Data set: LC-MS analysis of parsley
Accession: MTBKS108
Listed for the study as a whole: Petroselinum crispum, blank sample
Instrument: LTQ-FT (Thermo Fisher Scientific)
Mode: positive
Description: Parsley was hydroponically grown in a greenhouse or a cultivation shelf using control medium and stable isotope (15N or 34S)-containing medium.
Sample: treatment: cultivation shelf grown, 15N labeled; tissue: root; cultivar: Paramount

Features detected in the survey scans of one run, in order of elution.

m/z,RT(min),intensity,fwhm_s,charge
110.773,69.88,2.2e5,13,-
276.876,69.88,2.1e5,13,2
276.880,69.88,1.9e5,13,2
138.377,69.88,1.7e5,13,-
138.378,69.88,1.6e5,13,-
276.379,69.88,1.6e5,13,1
557.279,69.88,1.6e5,13,-
276.375,69.88,1.5e5,11,1
110.573,69.88,1.5e5,11,-
1109.523,69.88,1.4e5,13,1
110.813,69.88,1.4e5,11,-
276.884,69.88,1.3e5,13,2
221.266,69.88,1.3e5,7,-
221.426,69.88,1.2e5,7,-
138.441,69.88,1.1e5,13,-
549.354,69.88,9.9e4,17,-
1105.508,69.92,2.0e6,13,1
551.253,69.92,3.1e5,17,-
550.266,69.92,2.9e5,13,1
1104.516,69.92,2.1e5,13,-
110.613,69.92,2.0e5,9,-
549.360,69.92,1.1e5,19,-
368.943,69.96,1.6e5,13,3
221.266,69.96,1.6e5,6,-
369.389,69.96,1.4e5,13,-
1101.523,69.96,1.4e5,13,-
221.426,69.96,1.3e5,9,-
184.532,69.99,1.4e6,6,-
552.247,69.99,1.2e6,17,-
184.310,69.99,8.0e5,13,3
110.693,69.99,7.8e5,13,-
184.643,69.99,7.7e5,13,-
551.259,69.99,7.4e5,15,1
110.653,69.99,6.8e5,8,-
110.613,69.99,2.6e5,8,-
565.216,70.19,5.9e5,17,1
651.324,70.26,1.3e6,17,1
650.329,70.26,1.2e5,17,-
391.238,70.93,1.5e5,18,1
625.207,70.93,1.5e5,21,1
247.060,71.06,2.4e5,23,1
495.230,71.22,4.6e5,15,1
599.255,71.22,1.0e5,35,1
593.304,71.26,2.0e5,15,1
217.050,71.35,2.3e5,27,1
391.237,71.82,2.6e5,21,1
387.180,72.22,7.0e5,21,1
404.207,72.22,3.3e5,24,1
790.381,72.22,2.8e5,21,1
811.310,72.22,1.4e5,21,1
425.137,72.22,1.3e5,29,1
611.290,72.66,1.1e5,16,1
253.085,72.84,6.3e6,9,-
253.085,72.98,1.1e7,16,1
505.163,72.98,9.9e5,18,1
253.082,73.02,1.7e5,22,1
253.088,73.02,1.6e5,18,1
405.216,73.18,2.1e5,20,1
829.420,73.36,1.3e5,16,1
365.191,73.86,7.4e5,21,1
409.248,73.94,2.3e5,21,1
939.322,74.43,2.1e5,18,1
623.255,74.47,1.6e5,18,1
361.227,74.56,7.9e5,23,1
743.429,74.56,1.1e5,18,1
397.218,74.72,1.1e5,20,1
569.244,74.85,5.0e5,22,1
317.102,74.93,5.8e5,24,1
449.217,74.97,4.4e5,24,1
431.207,74.97,1.1e5,24,1
287.091,75.12,1.0e6,23,1
535.196,75.32,6.1e5,17,1
517.186,75.32,4.0e5,17,1
746.282,75.32,1.9e5,20,1
939.325,75.58,2.2e5,16,1
679.391,75.71,4.2e5,21,1
696.418,75.71,2.7e5,21,1
661.381,75.71,2.1e5,21,1
499.327,75.71,1.8e5,18,1
355.285,75.71,1.5e5,18,1
627.224,75.71,1.4e5,15,1
417.191,76.08,2.4e6,21,1
435.202,76.08,1.1e6,21,1
452.229,76.08,4.9e5,21,1
399.181,76.08,2.2e5,19,1
886.427,76.08,1.8e5,19,1
833.379,76.08,1.2e5,17,1
939.327,76.12,3.6e5,16,1
458.219,76.12,1.3e5,21,1
591.224,76.24,3.2e5,19,1
715.277,76.24,2.4e5,17,1
373.129,76.77,1.2e5,19,1
490.208,76.77,1.1e5,19,1
409.249,76.82,1.0e5,22,1
479.290,77.99,2.5e6,23,1
361.228,78.03,3.8e5,10,-
1105.515,78.03,1.2e5,15,1
627.223,78.08,2.2e6,20,1
937.308,78.38,2.6e5,19,1
405.217,78.74,8.7e5,18,1
